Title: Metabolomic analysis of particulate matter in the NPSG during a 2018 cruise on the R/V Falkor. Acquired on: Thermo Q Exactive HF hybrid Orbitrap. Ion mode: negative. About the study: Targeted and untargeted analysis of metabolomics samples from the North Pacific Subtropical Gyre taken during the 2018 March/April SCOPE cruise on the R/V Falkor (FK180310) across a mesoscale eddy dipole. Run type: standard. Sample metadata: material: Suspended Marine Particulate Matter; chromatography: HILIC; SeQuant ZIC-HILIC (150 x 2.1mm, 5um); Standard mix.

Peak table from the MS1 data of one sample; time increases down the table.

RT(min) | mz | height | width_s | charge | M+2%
17.71 | 172.062 | 2.6e5 | 11 | - | -
17.73 | 118.040 | 7.3e5 | 5 | - | -
17.73 | 90.009 | 4.6e5 | 5 | - | -
17.73 | 147.067 | 4.0e5 | 37 | - | -
17.73 | 146.072 | 3.0e5 | 16 | - | -
17.73 | 190.073 | 2.9e5 | 6 | - | -
17.73 | 69.008 | 2.8e5 | 20 | - | -
17.73 | 142.040 | 1.6e5 | 6 | - | -
17.73 | 132.019 | 1.6e5 | 7 | - | -
17.73 | 215.093 | 1.5e5 | 11 | - | -
17.73 | 135.030 | 1.4e5 | 39 | - | -
17.73 | 156.056 | 1.4e5 | 16 | - | -
17.73 | 108.039 | 1.4e5 | 36 | - | -
17.73 | 242.105 | 1.2e5 | 6 | - | -
17.73 | 200.058 | 1.2e5 | 9 | - | -
17.73 | 164.082 | 1.2e5 | 15 | - | -
17.73 | 84.008 | 1.2e5 | 8 | - | -
17.73 | 112.039 | 1.1e5 | 13 | - | -
17.73 | 98.035 | 1.1e5 | 6 | - | -
17.73 | 237.090 | 9.8e4 | 12 | - | -
17.78 | 60.980 | 1.5e5 | 19 | - | -
17.78 | 213.089 | 1.2e5 | 27 | - | -
17.78 | 117.019 | 1.1e5 | 10 | - | -
17.79 | 85.028 | 1.3e5 | 26 | - | -
17.81 | 191.093 | 1.8e5 | 11 | - | -
17.81 | 158.072 | 1.1e5 | 12 | - | -
17.81 | 219.088 | 1.0e5 | 15 | - | -
17.82 | 233.191 | 1.1e5 | 6 | - | -
17.82 | 136.948 | 1.0e5 | 16 | - | -
17.84 | 147.030 | 1.1e5 | 6 | - | -
17.85 | 60.957 | 2.5e5 | 77 | - | -
17.85 | 61.009 | 1.3e5 | 32 | - | -
17.85 | 165.078 | 1.2e5 | 6 | - | -
17.90 | 90.009 | 3.5e5 | 10 | - | -
17.90 | 228.089 | 1.8e5 | 8 | - | -
17.90 | 183.067 | 1.5e5 | 18 | - | -
17.91 | 185.082 | 1.7e5 | 31 | - | -
17.91 | 161.082 | 1.6e5 | 10 | - | -
17.91 | 84.019 | 1.5e5 | 12 | - | -
17.91 | 164.082 | 1.2e5 | 9 | - | -
